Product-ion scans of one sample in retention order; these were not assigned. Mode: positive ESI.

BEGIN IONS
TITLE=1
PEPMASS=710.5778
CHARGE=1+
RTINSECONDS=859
262.3253 1
516.4912 5
534.5261 1
598.5508 3
647.4774 1
650.6676 1
652.6457 2
656.7313 2
674.6486 8
675.7125 2
691.7827 8
692.6837 100
693.6050 8
END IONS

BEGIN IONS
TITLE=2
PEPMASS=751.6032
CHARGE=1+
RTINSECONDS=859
411.3047 3
437.4598 2
475.3875 2
514.4153 3
549.6231 2
571.5883 3
589.6456 3
649.5542 2
663.5811 2
667.4147 2
677.4052 3
683.4586 2
688.6885 2
691.6764 4
693.0136 5
693.6268 15
695.6014 2
705.5753 3
706.6096 10
707.5465 3
715.4949 15
716.6305 3
719.5761 3
720.5950 2
723.5760 4
732.8250 20
733.6385 100
734.6004 4
END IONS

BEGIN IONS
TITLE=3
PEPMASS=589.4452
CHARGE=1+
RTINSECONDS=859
144.9576 13
176.9761 100
194.9290 2
277.1046 1
334.2980 2
350.1957 2
352.2299 6
353.2450 2
385.2532 1
395.3358 3
475.3859 2
476.4158 1
520.3702 3
521.3664 3
533.3027 1
543.5182 1
552.5427 1
553.5935 3
554.5439 1
560.6277 1
561.4825 1
570.4725 19
571.4621 44
572.3502 3
END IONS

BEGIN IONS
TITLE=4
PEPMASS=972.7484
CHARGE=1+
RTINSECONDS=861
954.7892 100
955.7730 27
END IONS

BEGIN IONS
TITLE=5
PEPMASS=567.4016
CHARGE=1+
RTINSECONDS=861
223.1242 6
239.0814 5
261.1608 11
273.0652 8
279.2433 5
295.1156 25
301.0051 20
307.1519 9
345.1857 5
355.1881 4
363.1854 52
373.2411 7
427.2927 80
431.2625 6
441.3466 10
443.2534 6
465.3415 5
481.3352 9
483.3762 5
497.3568 6
498.5157 20
499.3351 100
511.3251 28
531.4089 8
535.3876 5
548.4874 40
549.4547 90
567.4060 55
END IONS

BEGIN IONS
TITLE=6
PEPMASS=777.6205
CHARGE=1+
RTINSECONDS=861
93.0695 2
95.0850 3
97.1003 2
107.0851 2
109.1009 4
121.1008 4
123.1163 4
132.1013 2
133.1007 2
135.1164 3
137.1328 2
147.1167 2
149.1327 2
161.1320 2
163.1493 2
184.0730 100
185.0766 15
189.1634 2
213.1630 1
227.1766 2
245.1865 3
498.3763 2
499.3773 2
500.3952 4
512.3629 2
514.3723 4
758.6013 2
759.5892 7
END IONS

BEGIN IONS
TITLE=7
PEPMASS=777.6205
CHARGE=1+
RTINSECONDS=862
183.9825 2
500.4689 1
512.4327 1
514.3984 2
573.4464 1
615.4290 1
637.4584 1
653.4617 2
691.2424 1
703.4792 1
709.4245 4
713.6544 1
717.6097 2
719.4783 14
721.5516 2
723.3797 2
731.5753 3
732.6171 6
733.6298 2
740.6535 1
741.6558 9
742.6783 2
745.6022 2
749.7382 2
758.7888 23
759.6263 100
760.5729 5
777.6119 36
END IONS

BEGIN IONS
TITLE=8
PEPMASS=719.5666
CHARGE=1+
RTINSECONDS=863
199.1762 1
227.1049 2
245.1216 13
358.2492 8
447.4682 1
475.3899 9
493.3938 3
578.4843 2
587.6003 1
588.4924 13
606.4234 100
607.1263 3
691.6247 3
700.4914 1
701.5796 9
END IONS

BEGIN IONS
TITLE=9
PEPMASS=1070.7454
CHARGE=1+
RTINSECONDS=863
120.0796 8
173.1264 7
187.1438 9
201.1237 10
215.1385 13
296.1962 14
302.1923 8
314.2049 7
382.3656 18
383.2256 6
410.3611 11
428.1809 6
447.2603 7
461.3717 6
479.3830 35
496.2967 5
497.3961 5
530.2932 7
546.4552 6
564.4713 29
592.4682 14
625.3705 18
633.3944 7
643.3805 26
672.5027 6
762.0038 6
813.3452 5
1070.7350 100
END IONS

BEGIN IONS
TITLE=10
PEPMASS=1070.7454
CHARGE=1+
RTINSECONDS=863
409.3613 1
592.4705 6
625.4503 4
643.4431 36
644.5399 2
647.3926 6
661.4719 100
675.5678 4
679.5847 4
709.6740 1
887.8113 2
905.7888 4
958.8239 1
1034.8705 1
1043.0068 2
1052.1290 2
1052.8358 32
1053.8978 2
END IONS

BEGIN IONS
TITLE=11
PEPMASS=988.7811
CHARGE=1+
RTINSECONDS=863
698.6659 100
699.6534 39
970.2285 5
970.9272 13
END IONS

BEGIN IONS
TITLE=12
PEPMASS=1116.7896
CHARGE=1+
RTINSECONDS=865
637.3027 2
638.4231 2
670.2180 4
716.5626 2
737.8152 2
774.8107 3
842.7246 3
876.4380 4
884.8210 3
890.4836 3
943.0181 3
952.9034 3
978.7344 4
980.8547 3
1030.8213 3
1040.7941 3
1047.7384 4
1048.5868 9
1054.9148 3
1056.9211 4
1066.8702 2
1070.9238 2
1072.7704 6
1080.9659 16
1084.8716 9
1088.9435 7
1098.8474 100
1099.6768 7
END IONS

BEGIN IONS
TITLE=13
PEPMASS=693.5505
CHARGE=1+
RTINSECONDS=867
199.1584 1
227.1377 3
231.1245 3
245.1517 17
344.2480 3
358.2526 14
421.4576 1
449.3997 10
463.3823 3
467.3676 2
552.3555 2
562.4521 22
580.4412 100
581.1247 3
594.4219 1
665.6516 3
674.7932 2
675.6281 10
END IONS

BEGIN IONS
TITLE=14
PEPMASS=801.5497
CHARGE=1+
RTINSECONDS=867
184.0728 100
185.0765 12
192.1832 1
236.1490 2
242.2470 2
252.9556 1
257.7401 1
303.7855 1
444.0152 1
474.3766 5
475.3795 7
544.4175 3
545.4215 3
562.4300 13
563.4337 20
628.6819 2
719.2657 2
765.6498 3
783.5522 1
783.6589 12
END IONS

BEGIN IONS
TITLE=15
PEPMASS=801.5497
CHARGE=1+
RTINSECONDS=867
184.1006 7
203.2477 2
219.1430 35
456.4752 4
457.4902 2
473.1794 2
474.4774 3
475.4296 3
545.4114 3
562.6028 14
563.4857 15
565.3892 2
699.6370 2
728.6948 3
733.4933 7
741.7173 4
742.7947 2
743.6100 4
745.6893 2
747.6725 3
755.8153 3
757.6583 4
765.7249 14
769.7635 5
773.7196 4
782.8226 10
783.6647 100
784.4810 25
END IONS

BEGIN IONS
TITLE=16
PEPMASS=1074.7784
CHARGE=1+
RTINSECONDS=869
93.0694 3
95.0850 2
97.0643 15
105.0695 3
107.0851 3
109.1009 2
111.0437 15
115.0749 2
121.0644 2
121.1010 2
133.0644 3
135.1165 3
143.0700 22
151.0751 7
161.0593 2
165.0908 2
193.0853 3
554.4923 5
604.5443 2
622.5547 76
654.5801 100
678.5792 3
718.5729 2
750.6028 2
786.6226 2
942.7383 3
984.7493 2
1074.7709 7
END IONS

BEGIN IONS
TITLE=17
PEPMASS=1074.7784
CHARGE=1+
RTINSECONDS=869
622.6165 12
654.6350 100
655.6309 1
696.6957 1
718.6352 3
732.6342 2
750.6426 10
754.7122 2
768.6854 4
770.7068 2
786.6466 10
842.7859 1
910.8170 1
928.7369 4
930.7780 1
942.7653 21
970.7919 2
984.8309 3
1006.7316 1
1020.8492 1
1038.7960 12
1042.7781 6
1056.7734 14
END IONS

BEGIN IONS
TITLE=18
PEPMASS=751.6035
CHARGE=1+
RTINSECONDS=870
456.2617 7
457.4557 2
473.4699 2
474.4141 16
475.4645 5
494.3382 4
495.3542 3
500.3663 2
512.4017 9
513.3939 4
627.4315 2
638.5254 2
683.4632 4
691.5373 3
693.4280 21
695.4503 3
705.5218 6
706.5164 5
714.8687 3
715.5908 15
716.6483 2
718.6055 2
719.5433 6
723.6187 3
732.7875 23
733.6085 93
734.6217 7
751.6096 100
END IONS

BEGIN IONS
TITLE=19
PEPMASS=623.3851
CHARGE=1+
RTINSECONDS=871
399.1352 10
455.1978 65
511.2600 100
567.3228 22
END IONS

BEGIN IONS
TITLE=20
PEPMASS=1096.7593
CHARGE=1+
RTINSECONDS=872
109.0375 2
225.7671 2
436.3953 2
440.4534 2
475.3091 2
584.8464 2
620.5408 5
635.4897 2
675.9872 2
686.5869 6
704.9906 2
718.6119 33
748.7784 2
750.6395 29
882.6726 5
1096.7578 100
END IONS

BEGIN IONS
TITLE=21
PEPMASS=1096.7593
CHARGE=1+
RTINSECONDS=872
592.4033 7
625.3879 6
643.4238 42
647.4359 2
657.4514 8
661.3867 100
662.0167 4
675.4443 13
679.5898 3
718.7286 2
750.6713 36
818.6926 2
828.6263 2
846.8405 5
864.8390 3
882.7500 17
913.8809 2
931.8047 5
949.8797 2
964.8416 3
992.8119 2
1010.8019 2
1027.5453 2
1028.7301 4
1038.8121 3
1060.8091 5
1064.8695 4
1078.7632 55
END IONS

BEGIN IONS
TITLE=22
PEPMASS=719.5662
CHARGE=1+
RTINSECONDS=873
199.1347 2
227.1505 3
245.1545 14
358.2950 10
447.4074 2
475.4052 10
493.4861 2
578.5972 2
588.4902 17
605.1592 2
606.5037 100
651.2877 2
673.6949 1
683.6230 3
691.6458 3
700.6647 6
701.6249 26
702.5941 2
END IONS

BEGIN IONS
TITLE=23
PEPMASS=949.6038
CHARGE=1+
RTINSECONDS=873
132.1017 2
525.2493 9
553.2803 3
595.2932 1
597.2706 13
598.2774 7
607.2551 2
611.2857 3
625.3015 3
626.3091 3
627.3166 12
639.2809 12
670.2984 33
671.3071 100
672.3142 5
875.5670 5
876.5739 2
889.5837 1
903.5972 1
905.6141 2
917.5773 1
949.6020 36
END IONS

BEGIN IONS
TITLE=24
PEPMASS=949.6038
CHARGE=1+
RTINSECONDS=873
597.3493 2
627.4500 1
639.3826 1
670.4483 10
671.3774 100
672.3514 9
875.6564 15
876.6395 3
889.6511 2
905.7142 3
917.6385 2
930.9591 2
931.7783 5
END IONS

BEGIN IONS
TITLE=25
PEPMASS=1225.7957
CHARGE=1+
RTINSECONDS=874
429.3265 3
536.3435 22
585.5242 2
690.5573 9
713.5016 22
826.5109 48
832.7737 2
837.5607 32
845.6752 4
909.7317 3
947.5628 3
949.7733 7
950.6776 80
951.5389 3
998.0450 2
1097.1000 18
1097.7766 100
1098.6030 3
1113.2417 4
1117.9937 2
1149.8635 2
1169.7931 5
1171.8716 5
1182.1677 3
1189.9662 16
1193.7155 7
1207.8071 71
1208.9907 7
END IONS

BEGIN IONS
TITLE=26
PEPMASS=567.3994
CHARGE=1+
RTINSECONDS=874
223.0368 4
239.0718 4
295.0932 18
307.1321 9
361.1804 4
362.2270 6
363.1713 45
425.2298 5
426.3073 15
427.2676 82
431.2589 4
441.3206 4
443.3431 7
455.0561 4
465.3883 4
481.3437 7
483.4398 5
497.3608 6
498.3883 17
499.3254 94
510.4428 10
511.2862 100
531.3927 10
535.5194 3
539.5597 3
548.5196 46
549.4346 90
550.3008 7
END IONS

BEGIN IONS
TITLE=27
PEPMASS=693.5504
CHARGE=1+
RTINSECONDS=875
199.1515 1
227.0998 4
231.0997 3
245.1432 18
344.2427 2
358.2095 14
421.3161 2
449.3366 10
463.4219 2
467.4871 2
552.5541 2
562.4807 20
580.4214 100
581.0469 2
591.5898 1
594.5273 3
605.5305 1
625.4631 1
635.3178 2
647.5238 2
649.5975 1
651.7158 1
656.8831 1
657.6404 2
665.4932 3
674.6096 8
675.5476 33
676.4778 3
END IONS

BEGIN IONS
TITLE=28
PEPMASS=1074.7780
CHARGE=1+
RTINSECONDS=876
93.0694 3
97.0643 14
105.0693 3
107.0851 2
109.1007 2
111.0436 14
115.0750 2
121.0643 2
133.0643 2
135.1166 3
143.0699 19
151.0751 6
161.0593 2
165.0910 2
183.1009 2
193.0848 2
488.4471 2
554.4920 4
604.5451 2
622.5542 65
636.5708 2
654.5798 100
678.5806 2
750.6042 2
786.6255 3
942.7338 3
984.7408 2
1074.7719 7
END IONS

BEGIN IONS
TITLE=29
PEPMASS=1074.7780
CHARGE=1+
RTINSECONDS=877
622.6319 11
627.4597 1
654.6534 100
655.4686 2
696.7233 2
718.6732 3
732.7745 3
750.6573 10
754.7322 1
768.6664 4
770.7272 3
784.6369 1
786.6616 10
842.7737 1
910.7963 1
928.7698 4
930.8294 1
942.8222 23
970.8986 2
984.9095 3
1006.9191 1
1038.8705 12
1042.7847 6
1056.8096 14
1057.7568 1
END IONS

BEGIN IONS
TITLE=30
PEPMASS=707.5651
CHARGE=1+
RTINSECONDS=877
95.0849 2
107.0848 1
109.1007 2
121.1002 1
123.1167 2
127.1223 1
132.1016 8
135.1164 1
155.1176 4
164.0925 3
199.1802 30
200.1639 5
227.1750 10
245.1855 25
267.2427 1
306.3145 1
313.2491 1
350.3048 9
368.3152 5
407.3978 2
417.3833 3
435.3937 100
463.3882 56
480.4135 2
481.4006 4
548.4764 2
689.4958 1
689.5967 2
END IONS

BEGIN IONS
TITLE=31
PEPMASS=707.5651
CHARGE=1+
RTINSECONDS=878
199.1559 1
227.1265 3
245.1810 12
358.2885 8
463.4356 8
481.3953 3
566.5937 2
576.4904 14
593.0164 1
594.4795 100
595.1560 3
639.3804 2
671.6200 2
679.6529 5
688.7914 5
689.6071 17
690.5199 1
END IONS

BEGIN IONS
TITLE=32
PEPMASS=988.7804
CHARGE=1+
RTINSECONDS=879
698.6443 44
970.8972 100
END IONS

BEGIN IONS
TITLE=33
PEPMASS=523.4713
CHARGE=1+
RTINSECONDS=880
109.1407 4
111.0897 6
123.1249 10
125.0506 5
137.0681 9
151.0461 8
207.1892 12
225.1237 9
269.1847 4
297.1177 5
299.2445 4
315.2493 3
319.1659 5
397.3075 5
435.3749 3
439.3484 3
453.3314 3
455.3251 13
463.4611 4
465.4843 3
467.1655 7
477.3990 5
487.4328 11
491.3752 3
495.3953 5
504.5930 7
505.4249 100
506.4813 8
END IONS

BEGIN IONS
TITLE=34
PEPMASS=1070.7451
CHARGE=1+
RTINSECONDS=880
592.3417 6
615.4722 1
625.4382 5
629.5524 2
633.5088 1
643.3714 42
644.0265 1
647.4844 4
661.4088 100
662.4477 1
679.5807 2
723.7206 1
806.6196 1
887.7360 3
894.8461 1
895.8151 3
905.7814 5
1034.8660 1
1052.7590 34
1053.7310 2
END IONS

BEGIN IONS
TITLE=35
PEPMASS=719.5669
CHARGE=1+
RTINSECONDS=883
199.1168 2
227.0997 4
245.1233 18
353.2961 1
358.2008 14
409.3570 2
447.4165 2
453.1288 1
475.3792 14
493.3339 3
578.5113 2
588.4747 21
604.9218 1
606.4507 100
620.5099 2
631.5499 1
651.4589 1
673.6356 2
677.6478 1
682.6213 1
683.5879 3
691.5864 3
700.5926 5
701.5676 28
702.5486 2
END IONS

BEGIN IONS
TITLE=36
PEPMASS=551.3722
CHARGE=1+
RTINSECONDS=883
221.0744 3
261.2699 3
279.1883 3
291.0835 5
293.1244 2
347.1485 26
349.2399 3
357.2881 4
359.2401 3
361.1676 3
411.3460 3
415.2804 5
425.2769 54
427.2491 8
463.2762 4
465.4054 3
479.4158 3
481.4299 5
482.5083 7
483.3535 100
491.4260 2
495.2942 73
505.5763 3
515.5630 6
523.5283 2
532.5554 21
533.4523 71
534.3733 2
END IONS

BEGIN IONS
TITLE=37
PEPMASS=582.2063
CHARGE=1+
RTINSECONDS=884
237.0697 37
311.1243 6
355.1291 1
371.1418 8
385.1389 2
532.6003 12
533.2402 100
563.5070 4
564.4962 6
END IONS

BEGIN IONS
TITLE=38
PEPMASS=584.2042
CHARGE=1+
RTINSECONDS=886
163.0607 1
237.0788 100
238.0795 33
239.0757 54
311.0976 5
312.0981 2
313.0949 7
334.2393 2
END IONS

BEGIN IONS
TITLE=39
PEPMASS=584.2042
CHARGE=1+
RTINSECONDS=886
237.0522 17
238.0528 8
239.0465 12
311.1103 2
312.1808 1
313.1090 3
371.1048 2
372.1323 2
373.0784 5
387.1288 1
533.5184 3
534.4056 17
535.1893 100
536.0125 1
565.4799 3
566.5685 4
END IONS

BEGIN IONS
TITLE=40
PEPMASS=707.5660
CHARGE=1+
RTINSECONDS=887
199.1816 1
227.1130 3
245.0959 16
358.2334 9
435.3849 1
463.3441 9
481.4099 3
566.3912 2
576.4550 15
594.4454 100
595.0948 3
639.3620 1
679.5500 3
688.8970 2
689.5945 9
END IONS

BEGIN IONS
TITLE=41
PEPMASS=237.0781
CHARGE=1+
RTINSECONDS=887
89.0864 4
104.0775 7
121.0794 9
135.1260 5
136.8627 9
149.0686 9
155.8257 3
175.1928 20
179.1870 5
191.1881 3
194.9484 51
201.2164 16
207.2130 7
218.2208 8
219.0891 100
221.1207 2
END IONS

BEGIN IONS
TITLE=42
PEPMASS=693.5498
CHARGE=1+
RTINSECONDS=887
95.0851 4
97.1006 3
109.1009 4
123.1163 2
132.1015 7
135.1166 2
155.1177 3
165.0904 2
185.1647 21
186.1482 3
199.1804 11
213.1594 9
227.1757 8
231.1700 30
245.1862 3
350.3048 7
368.3158 6
421.3783 8
429.2651 2
435.3940 100
449.3733 7
463.3886 96
480.4168 2
481.4016 5
577.5305 5
651.5728 3
674.5677 2
675.5833 4
END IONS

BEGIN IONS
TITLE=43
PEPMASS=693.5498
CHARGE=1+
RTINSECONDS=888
213.0768 2
227.1111 2
231.1269 15
245.1203 2
344.2450 10
413.2941 1
435.4846 1
463.3960 14
481.3910 3
552.4736 2
562.5062 15
576.4847 7
579.2684 2
580.4898 100
581.2506 3
593.8559 6
594.5262 49
619.4872 3
625.4218 2
633.6400 2
637.4298 3
647.5853 2
651.6826 2
657.5764 4
665.5815 5
674.7844 12
675.5919 36
676.5741 2
END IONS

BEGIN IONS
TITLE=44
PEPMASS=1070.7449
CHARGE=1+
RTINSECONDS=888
120.0807 11
173.1285 14
199.1817 7
201.1221 15
296.1952 12
310.2127 7
314.2073 12
330.1821 8
379.2284 8
382.3670 23
397.2440 16
410.3629 18
461.2767 12
479.3841 45
497.3963 13
512.2862 11
526.2993 9
530.2966 12
544.3035 7
564.4704 39
592.4660 21
597.3881 8
615.3920 11
625.3704 24
643.3801 63
661.3926 11
1011.6513 60
1070.7336 100
END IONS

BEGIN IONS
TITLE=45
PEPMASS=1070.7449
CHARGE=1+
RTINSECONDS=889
592.5355 6
611.2959 1
625.4915 5
629.4318 4
643.4354 41
644.3900 2
647.4355 13
661.4509 100
662.1125 2
679.4518 4
887.7814 3
905.8170 5
1011.7247 5
1026.9762 1
1038.8486 1
1052.8274 32
1053.9032 2
END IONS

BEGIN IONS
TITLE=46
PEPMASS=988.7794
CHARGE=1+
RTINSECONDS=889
111.0438 1
115.0750 1
143.0702 3
988.7761 100
END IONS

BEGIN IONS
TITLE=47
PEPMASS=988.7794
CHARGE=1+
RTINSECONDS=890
970.9062 100
END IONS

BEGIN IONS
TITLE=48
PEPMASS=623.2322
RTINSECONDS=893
345.1945 10
359.2263 3
363.3237 2
367.3666 3
381.2868 3
399.3858 3
411.4341 3
425.4106 3
510.3985 2
537.5422 2
539.4082 3
554.5684 4
555.4863 6
564.7893 4
565.4139 21
567.3121 13
577.5798 4
578.5826 4
586.7151 3
587.5830 7
588.6688 3
590.4850 2
591.6159 4
595.4701 4
604.5942 38
605.5453 100
606.5598 4
614.1307 3
END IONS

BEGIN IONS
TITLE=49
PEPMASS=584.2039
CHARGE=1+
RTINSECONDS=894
163.0605 2
237.0789 100
238.0795 33
239.0757 54
311.0978 5
312.0980 2
313.0951 6
END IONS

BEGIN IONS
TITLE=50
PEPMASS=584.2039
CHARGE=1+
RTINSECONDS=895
237.0404 16
238.0023 6
239.0297 13
311.1439 2
313.1787 3
371.0263 2
373.1522 4
387.1630 1
533.6616 3
534.5623 10
535.1846 100
565.5112 1
566.5268 2
END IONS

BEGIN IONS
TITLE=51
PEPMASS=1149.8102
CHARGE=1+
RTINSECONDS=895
513.4584 4
559.2835 5
609.3486 8
610.4802 5
627.5999 13
628.4848 13
721.5387 4
771.5965 5
804.0412 4
851.7357 4
871.5306 13
893.7648 7
995.8080 9
1002.0193 4
1011.6694 4
1048.0508 4
1056.0317 8
1073.7113 4
1080.7665 5
1081.7745 12
1095.9274 7
1103.8208 5
1106.0403 20
1113.8798 15
1118.0155 10
1127.3983 4
1131.8540 100
1132.8741 12
END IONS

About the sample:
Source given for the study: soil microbial community
MS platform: LTQ Orbitrap Velos Pro
Sample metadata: time: 10 min after wet-up; method: LC-MS/MS positive mode, reversed-phase lipidomics; material: arid grassland soil; treatment: rewetting with water to 19% gravimetric water
Data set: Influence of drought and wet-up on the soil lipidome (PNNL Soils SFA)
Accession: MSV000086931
